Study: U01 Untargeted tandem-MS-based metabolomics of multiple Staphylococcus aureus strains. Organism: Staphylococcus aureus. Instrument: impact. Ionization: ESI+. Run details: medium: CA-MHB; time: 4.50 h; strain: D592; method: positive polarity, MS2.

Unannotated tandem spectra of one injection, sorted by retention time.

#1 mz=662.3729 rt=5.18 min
m/z 245.114:999, 229.155:998, 169.133:470, 185.165:467, 244.129:382, 583.321:349, 397.244:304, 476.266:287, 211.145:218, 363.177:216, 217.133:198, 342.183:197, 213.157:187, 227.102:185, 298.174:184, 197.127:177, 251.147:154, 555.841:147.

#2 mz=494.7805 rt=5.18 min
m/z 183.147:999, 245.129:735, 217.132:723, 136.075:712, 155.081:659, 235.142:538, 229.155:498, 399.204:486, 252.135:339, 263.140:326, 120.079:279, 240.167:273, 110.070:270, 337.222:253, 365.217:243, 482.290:242, 233.133:224, 211.144:172.

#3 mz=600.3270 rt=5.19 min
m/z 245.117:999, 229.155:794, 183.147:547, 337.227:477, 329.185:467, 342.183:383, 330.164:370, 365.214:369, 184.073:358, 441.246:343, 217.130:335, 512.287:314, 155.081:310, 136.073:308, 120.080:295, 252.131:256, 212.104:252, 110.071:249.

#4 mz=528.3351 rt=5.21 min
m/z 229.155:999, 245.111:337, 223.154:269, 183.148:253, 251.148:238, 476.305:178, 155.079:177, 217.134:177, 504.295:166, 211.145:162, 215.140:153, 136.075:148, 284.126:146, 230.161:142, 225.154:139, 197.162:136, 178.132:134, 214.156:128.

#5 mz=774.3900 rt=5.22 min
m/z 428.215:999, 429.218:213, 331.161:181, 347.180:148, 319.184:114, 172.114:95, 774.392:91, 244.130:72, 229.155:70, 226.118:64, 323.173:42, 348.184:39, 430.219:35, 444.234:34, 245.116:32, 215.139:31, 344.180:31, 234.108:30.

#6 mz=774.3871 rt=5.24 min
m/z 428.214:999, 429.218:218, 347.179:155, 331.162:143, 172.115:122, 319.183:117, 229.154:100, 774.383:93, 244.127:68, 323.171:66, 473.274:65, 474.276:59, 230.114:54, 226.116:51, 195.114:43, 348.181:42, 444.236:35, 245.113:35.

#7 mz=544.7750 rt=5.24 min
m/z 211.106:999, 116.068:819, 454.195:420, 325.150:407, 453.210:329, 229.156:299, 261.124:294, 155.082:285, 244.092:268, 342.175:239, 110.069:232, 233.129:231, 211.145:230, 120.078:222, 183.149:213, 245.127:206, 127.086:196, 348.204:193.

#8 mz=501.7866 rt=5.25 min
m/z 229.155:999, 185.165:579, 217.133:420, 136.074:418, 155.079:325, 383.232:287, 245.127:286, 286.175:237, 213.160:212, 230.159:153, 120.080:140, 261.123:124, 127.086:120, 183.149:117, 399.199:114, 211.143:111, 233.128:110, 384.236:74.

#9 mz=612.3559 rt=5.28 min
m/z 199.144:999, 171.148:779, 344.183:740, 583.323:708, 227.103:559, 199.107:520, 342.182:449, 455.265:404, 245.127:327, 229.118:279, 584.328:253, 120.079:233, 217.133:232, 472.292:230, 427.271:222, 358.214:162, 555.330:151, 195.112:137.

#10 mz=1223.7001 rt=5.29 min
m/z 1223.699:999, 926.495:709, 880.529:529, 927.500:408, 583.325:350, 881.530:230, 752.471:156, 455.265:119, 584.326:116, 928.500:113, 1025.561:97, 472.240:89, 753.474:84, 342.180:83, 344.183:83, 882.529:75, 682.389:74, 639.383:61.

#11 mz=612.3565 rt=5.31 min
m/z 199.143:999, 344.182:697, 171.149:663, 227.103:542, 583.325:525, 342.182:390, 455.266:357, 199.108:341, 245.127:312, 472.292:231, 217.134:196, 229.117:192, 584.324:189, 427.270:149, 486.269:144, 555.329:140, 120.079:126, 358.214:121.

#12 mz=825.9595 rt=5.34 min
m/z 344.182:999, 583.324:550, 725.420:466, 227.102:372, 230.114:365, 707.405:239, 296.196:232, 726.423:210, 626.353:196, 584.325:189, 331.162:182, 345.183:177, 455.268:170, 395.263:154, 199.106:142, 229.117:132, 608.343:122, 708.409:122.

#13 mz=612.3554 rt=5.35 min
m/z 229.155:999, 120.079:418, 245.128:414, 344.182:389, 342.179:376, 227.105:350, 455.269:337, 584.321:301, 217.135:300, 360.195:280, 199.108:274, 171.148:264, 199.145:259, 183.150:242, 226.119:191, 345.179:188, 583.317:185, 263.140:184.

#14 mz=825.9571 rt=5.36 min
m/z 344.181:999, 583.321:502, 725.417:411, 227.102:381, 230.114:286, 296.196:254, 707.406:228, 199.107:204, 345.183:181, 726.420:181, 331.160:180, 626.349:174, 584.325:172, 455.265:154, 197.127:151, 229.117:145, 395.265:137, 342.181:117.

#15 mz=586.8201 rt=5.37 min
m/z 245.116:999, 583.324:774, 120.079:615, 455.264:588, 217.135:566, 342.176:507, 199.105:459, 229.155:418, 244.132:413, 166.084:402, 472.290:390, 227.102:380, 171.147:314, 277.119:277, 231.122:272, 427.270:247, 358.210:237, 247.140:233.

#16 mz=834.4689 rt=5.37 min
m/z 344.181:999, 725.417:429, 230.114:426, 583.323:372, 227.102:275, 296.195:247, 707.408:230, 726.415:187, 331.160:181, 199.106:180, 345.183:173, 584.325:148, 197.128:140, 626.349:138, 455.262:126, 395.265:125, 169.132:121, 229.117:115.

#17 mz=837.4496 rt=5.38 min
m/z 344.181:999, 230.114:548, 227.102:378, 583.323:359, 331.160:342, 725.417:341, 296.195:278, 197.127:228, 199.106:211, 707.405:204, 626.350:175, 345.184:173, 584.323:166, 726.420:153, 395.265:145, 169.132:135, 244.127:123, 455.263:121.

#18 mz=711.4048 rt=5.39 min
m/z 344.182:999, 227.102:537, 199.107:381, 583.323:370, 496.312:301, 397.244:295, 298.177:240, 229.118:203, 345.184:192, 455.264:172, 342.180:154, 584.328:137, 497.313:95, 296.195:93, 247.129:93, 398.246:87, 326.171:83, 197.128:81.

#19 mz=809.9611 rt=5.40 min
m/z 360.192:999, 263.139:395, 361.196:237, 638.351:75, 264.142:53, 200.140:50, 229.154:48, 228.134:44, 409.244:36, 459.258:35, 308.193:34, 383.236:34, 639.350:32, 537.308:29, 362.198:28, 197.128:25, 620.349:24, 195.108:24.

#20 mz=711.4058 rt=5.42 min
m/z 344.181:999, 227.102:506, 199.106:401, 583.322:377, 397.244:324, 496.311:319, 298.175:229, 229.117:196, 455.265:175, 345.186:175, 342.179:142, 584.327:142, 247.128:97, 326.171:85, 197.126:83, 398.246:82, 296.196:80, 497.316:80.

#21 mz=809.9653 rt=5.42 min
m/z 360.190:999, 263.138:376, 361.195:200, 638.348:78, 264.142:50, 200.138:44, 308.195:42, 459.262:41, 362.194:34, 197.127:31, 195.111:29, 409.242:28, 639.352:27, 228.136:27, 537.298:26, 229.153:22, 620.340:21.

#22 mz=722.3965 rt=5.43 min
m/z 344.182:999, 298.176:608, 199.108:590, 227.103:567, 397.245:529, 583.327:421, 496.313:366, 197.129:278, 229.154:277, 345.183:233, 229.119:205, 296.197:197, 342.182:166, 398.244:157, 217.132:155, 455.267:154, 722.396:144, 584.333:131.

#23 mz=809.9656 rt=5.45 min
m/z 360.191:999, 263.139:396, 361.193:207, 638.352:63, 200.140:59, 264.142:55, 229.153:42, 362.197:37, 244.129:36, 228.134:36, 459.260:36, 409.243:35, 197.127:33, 620.333:29, 308.194:29, 537.302:29, 639.353:28, 215.142:28.

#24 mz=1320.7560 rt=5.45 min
m/z 1320.755:999, 926.502:747, 927.496:422, 977.575:303, 583.321:206, 978.591:153, 296.197:150, 395.264:143, 492.321:110, 928.511:107, 584.329:100, 849.525:98, 979.589:86, 455.265:81, 367.271:81, 1025.571:70, 197.129:69, 736.445:54.

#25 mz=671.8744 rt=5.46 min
m/z 296.199:999, 344.182:987, 197.129:970, 169.132:859, 227.103:701, 229.155:619, 345.188:450, 583.323:375, 342.177:349, 395.265:345, 199.111:313, 229.117:283, 183.153:264, 326.169:246, 455.260:232, 120.078:229, 584.319:210, 215.140:198.

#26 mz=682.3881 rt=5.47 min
m/z 360.194:999, 263.140:610, 361.197:197, 226.119:176, 340.166:173, 296.197:171, 638.350:163, 197.127:162, 229.153:158, 653.362:156, 173.130:155, 230.117:154, 453.250:147, 183.149:136, 199.109:119, 409.246:113, 169.135:108, 244.131:103.

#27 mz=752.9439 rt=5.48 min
m/z 360.193:999, 263.138:460, 229.153:455, 361.195:255, 383.227:126, 211.145:118, 244.130:109, 197.126:104, 308.192:96, 183.147:83, 314.153:78, 199.105:75, 296.202:72, 217.079:72, 650.390:72, 261.123:69, 264.141:69, 230.113:68.

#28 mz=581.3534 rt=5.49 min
m/z 229.156:999, 110.070:379, 136.074:376, 230.157:235, 348.201:229, 183.147:223, 235.145:220, 223.156:195, 263.142:164, 201.121:153, 245.127:149, 461.285:146, 251.156:128, 137.076:125, 211.145:125, 337.222:123, 129.102:122, 195.146:113.

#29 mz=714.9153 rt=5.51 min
m/z 344.184:999, 245.116:825, 229.152:589, 227.103:489, 199.110:463, 251.149:371, 409.212:354, 583.324:350, 169.135:338, 244.127:312, 342.182:238, 223.153:230, 211.145:226, 230.110:202, 217.134:195, 508.277:190, 345.186:177, 228.107:174.

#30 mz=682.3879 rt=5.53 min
m/z 360.194:999, 263.139:798, 340.161:457, 453.250:309, 226.118:283, 361.196:254, 229.156:240, 173.129:179, 264.141:177, 197.127:159, 211.144:148, 230.111:141, 296.201:138, 183.148:121, 298.177:121, 653.359:117, 245.123:107, 342.179:104.

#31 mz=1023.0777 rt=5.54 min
m/z 360.192:999, 361.195:223, 263.138:168, 653.360:141, 638.349:48, 459.259:47, 340.160:44, 362.200:42, 453.247:41, 654.367:40, 635.351:39, 636.336:35, 197.126:33, 933.528:29, 264.146:25, 540.273:24, 195.110:24, 583.321:22.

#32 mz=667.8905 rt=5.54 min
m/z 622.028:999, 245.115:865, 229.154:578, 244.129:360, 583.322:323, 455.269:260, 342.184:229, 310.207:204, 197.124:202, 296.198:200, 344.186:197, 201.117:191, 227.103:188, 623.036:186, 183.150:179, 211.141:172, 409.278:156, 472.292:134.

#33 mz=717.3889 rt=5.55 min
m/z 245.113:999, 409.208:480, 583.323:446, 508.276:380, 381.213:312, 169.133:297, 310.140:225, 342.182:207, 455.265:201, 584.327:176, 410.210:134, 246.118:127, 480.283:122, 229.152:109, 607.347:104, 472.291:97, 509.278:96, 427.273:90.

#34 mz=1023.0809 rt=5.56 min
m/z 360.190:999, 361.194:231, 263.137:200, 653.362:120, 453.246:65, 654.363:64, 340.161:62, 459.256:57, 638.352:44, 933.541:44, 226.120:41, 197.126:38, 264.142:35, 583.320:34, 203.105:30, 635.349:30, 537.296:29, 362.197:29.

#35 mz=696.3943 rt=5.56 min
m/z 245.113:999, 200.138:546, 583.323:378, 342.180:237, 638.348:225, 455.264:221, 217.133:129, 584.323:127, 486.265:111, 229.154:105, 246.117:102, 308.202:96, 263.140:94, 228.134:93, 472.293:91, 183.112:87, 355.160:84, 183.147:82.

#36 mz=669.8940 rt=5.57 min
m/z 229.154:999, 622.033:942, 201.126:465, 245.116:388, 212.103:369, 211.143:306, 183.148:248, 169.134:241, 559.297:220, 583.330:213, 623.023:195, 230.158:159, 472.291:153, 344.186:137, 227.105:133, 326.168:132, 633.331:130, 251.153:124.

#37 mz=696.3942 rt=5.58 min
m/z 245.115:999, 200.140:517, 583.327:309, 342.183:203, 455.267:199, 638.356:177, 228.135:140, 120.079:112, 584.329:99, 246.117:98, 427.274:86, 217.135:85, 472.295:84, 308.196:79, 409.246:70, 197.129:66, 183.113:65, 201.143:60.

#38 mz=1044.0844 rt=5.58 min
m/z 245.113:999, 827.429:409, 583.323:313, 828.432:188, 584.326:119, 246.116:109, 455.265:80, 1032.608:78, 355.162:74, 342.182:73, 373.171:66, 865.474:61, 638.352:56, 472.290:53, 1033.610:46, 829.435:44, 555.330:40, 356.147:38.

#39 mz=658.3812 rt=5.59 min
m/z 245.114:999, 583.325:273, 342.182:252, 455.268:161, 183.147:145, 584.325:144, 217.133:130, 358.213:117, 638.358:117, 211.146:114, 246.116:110, 308.199:110, 120.080:104, 195.111:103, 197.127:96, 472.292:85, 427.271:82, 233.166:75.

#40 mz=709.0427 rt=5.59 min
m/z 200.139:999, 633.332:420, 632.998:357, 155.117:247, 245.113:230, 211.145:206, 633.662:191, 228.134:181, 183.147:142, 183.112:115, 229.155:100, 141.102:88, 600.647:75, 230.114:74, 634.003:71, 201.140:69, 583.324:67, 344.177:58.

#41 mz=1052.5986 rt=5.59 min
m/z 245.113:999, 827.427:403, 583.324:304, 828.429:199, 941.010:167, 941.512:149, 246.116:123, 584.330:97, 200.139:82, 942.016:82, 373.171:72, 1032.607:71, 355.161:71, 455.265:69, 829.434:64, 865.479:62, 342.180:60, 638.350:53.

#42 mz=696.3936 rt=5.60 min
m/z 245.114:999, 200.139:500, 583.324:285, 342.182:209, 455.265:157, 638.350:150, 246.117:115, 584.328:115, 228.133:113, 217.133:110, 120.079:101, 472.293:89, 155.117:86, 537.301:77, 197.128:72, 427.270:69, 195.112:68, 409.244:68.

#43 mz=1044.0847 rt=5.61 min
m/z 245.113:999, 827.430:374, 583.324:315, 828.434:185, 246.116:117, 584.326:115, 455.267:88, 1032.609:82, 342.181:66, 373.173:59, 355.162:57, 865.476:51, 472.291:51, 638.351:50, 1033.610:49, 829.438:46, 356.148:34, 148.060:34.

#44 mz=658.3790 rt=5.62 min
m/z 245.113:999, 583.320:318, 342.182:285, 455.267:233, 217.133:226, 120.080:138, 308.196:137, 183.147:134, 211.145:131, 195.113:123, 584.327:111, 427.269:105, 638.358:93, 197.127:92, 296.191:91, 246.120:88, 229.156:86, 415.742:85.

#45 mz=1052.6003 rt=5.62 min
m/z 245.113:999, 827.429:377, 583.323:269, 828.433:186, 941.008:174, 941.516:117, 584.327:110, 246.116:96, 1032.610:82, 373.174:78, 455.263:75, 942.013:73, 200.140:72, 355.160:69, 829.432:67, 342.182:62, 228.134:54, 638.350:54.

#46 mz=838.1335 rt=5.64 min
m/z 245.112:999, 583.322:329, 821.414:195, 827.428:167, 453.245:152, 653.358:152, 340.161:151, 246.114:136, 342.181:123, 455.264:122, 584.325:113, 638.350:109, 822.420:83, 226.117:78, 472.290:65, 635.351:62, 654.362:61, 355.160:58.

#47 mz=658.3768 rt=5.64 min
m/z 245.112:999, 583.322:432, 342.181:305, 455.267:298, 246.116:214, 211.143:186, 472.293:175, 584.324:163, 120.079:161, 217.132:156, 638.350:145, 427.264:132, 183.149:122, 169.135:117, 314.182:110, 486.269:107, 229.155:102, 188.070:98.

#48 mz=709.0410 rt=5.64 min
m/z 200.139:999, 632.996:663, 633.329:505, 633.668:415, 245.112:383, 229.154:338, 211.146:288, 183.148:266, 183.111:220, 155.117:217, 197.126:198, 230.109:178, 201.141:174, 308.193:146, 583.318:145, 215.138:124, 195.111:122, 344.182:115.

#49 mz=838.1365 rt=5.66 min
m/z 245.113:999, 583.324:296, 453.246:157, 653.361:157, 340.163:145, 827.432:132, 821.419:131, 342.182:120, 584.325:117, 455.265:113, 246.116:113, 638.351:100, 226.120:96, 635.353:67, 828.431:67, 472.292:66, 197.128:65, 822.421:61.

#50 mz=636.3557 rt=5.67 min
m/z 344.183:999, 227.101:741, 199.108:573, 247.143:568, 217.135:539, 245.120:430, 583.331:391, 155.078:367, 455.264:351, 183.145:333, 219.151:325, 229.150:289, 342.181:269, 120.080:242, 427.270:221, 211.149:219, 173.128:219, 310.211:211.

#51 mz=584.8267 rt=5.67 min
m/z 230.113:999, 183.148:480, 303.203:462, 331.204:405, 217.133:310, 337.224:265, 399.208:230, 304.208:218, 332.206:203, 252.135:195, 211.140:181, 231.125:178, 213.089:155, 245.130:137, 229.157:136, 575.325:123, 155.082:120, 365.224:119.

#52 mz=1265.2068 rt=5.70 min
m/z 827.430:999, 245.113:641, 653.364:519, 828.435:464, 583.326:458, 453.247:217, 635.350:188, 654.358:180, 584.333:138, 926.503:123, 455.266:120, 1032.609:105, 636.334:96, 829.433:94, 373.173:93, 675.345:92, 486.268:86, 638.356:86.

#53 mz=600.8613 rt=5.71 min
m/z 229.155:999, 155.081:465, 183.149:244, 461.289:239, 348.206:235, 127.085:230, 279.146:226, 110.070:206, 392.228:135, 230.162:122, 217.130:114, 302.151:112, 223.156:103, 120.082:102, 116.069:94, 233.133:80, 251.149:79, 211.142:76.

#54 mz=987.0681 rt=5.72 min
m/z 245.114:999, 583.322:283, 827.426:204, 584.329:130, 455.265:112, 984.478:107, 828.428:105, 246.116:100, 227.105:82, 342.181:69, 344.176:68, 355.163:66, 829.448:60, 956.485:57, 230.114:56, 985.481:52, 373.161:52, 638.349:48.

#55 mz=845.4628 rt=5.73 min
m/z 843.400:999, 245.115:673, 583.326:359, 229.156:335, 653.368:178, 340.167:149, 453.251:126, 246.118:120, 455.269:116, 749.437:107, 344.180:106, 584.336:106, 296.194:102, 355.158:94, 654.363:91, 183.149:90, 427.269:83, 226.113:80.

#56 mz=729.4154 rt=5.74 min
m/z 200.137:999, 344.180:980, 583.322:959, 342.181:472, 227.103:464, 455.265:435, 638.348:293, 199.108:280, 584.327:276, 245.124:258, 472.294:246, 217.131:239, 229.117:237, 537.305:220, 345.190:204, 195.112:179, 454.232:178, 228.139:175.

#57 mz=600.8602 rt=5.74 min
m/z 229.153:999, 183.149:233, 230.159:214, 110.069:202, 461.282:162, 251.150:162, 155.081:158, 245.128:155, 223.152:143, 127.084:126, 217.132:111, 302.150:100, 348.199:87, 230.109:85, 392.228:78, 580.358:78, 383.230:75, 116.070:74.

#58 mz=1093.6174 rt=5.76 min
m/z 344.181:999, 926.499:502, 583.324:281, 927.500:264, 345.184:204, 227.103:202, 584.326:86, 928.505:85, 472.240:77, 199.107:69, 1032.614:65, 455.266:63, 638.351:60, 247.128:58, 865.479:57, 454.229:57, 229.119:55, 342.180:52.

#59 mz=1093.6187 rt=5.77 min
m/z 344.181:999, 926.494:478, 927.498:268, 583.323:252, 227.102:208, 345.185:179, 584.327:97, 472.239:81, 1032.605:79, 928.502:73, 455.266:71, 865.475:66, 638.347:66, 199.106:62, 247.129:56, 454.229:56, 229.117:51, 342.182:48.

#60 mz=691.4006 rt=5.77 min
m/z 344.181:999, 583.325:829, 211.143:690, 183.147:525, 250.119:498, 227.102:470, 342.183:446, 245.128:344, 199.106:340, 229.154:290, 584.324:289, 217.136:268, 555.330:260, 363.204:239, 427.265:235, 326.205:216, 455.266:208, 358.208:201.
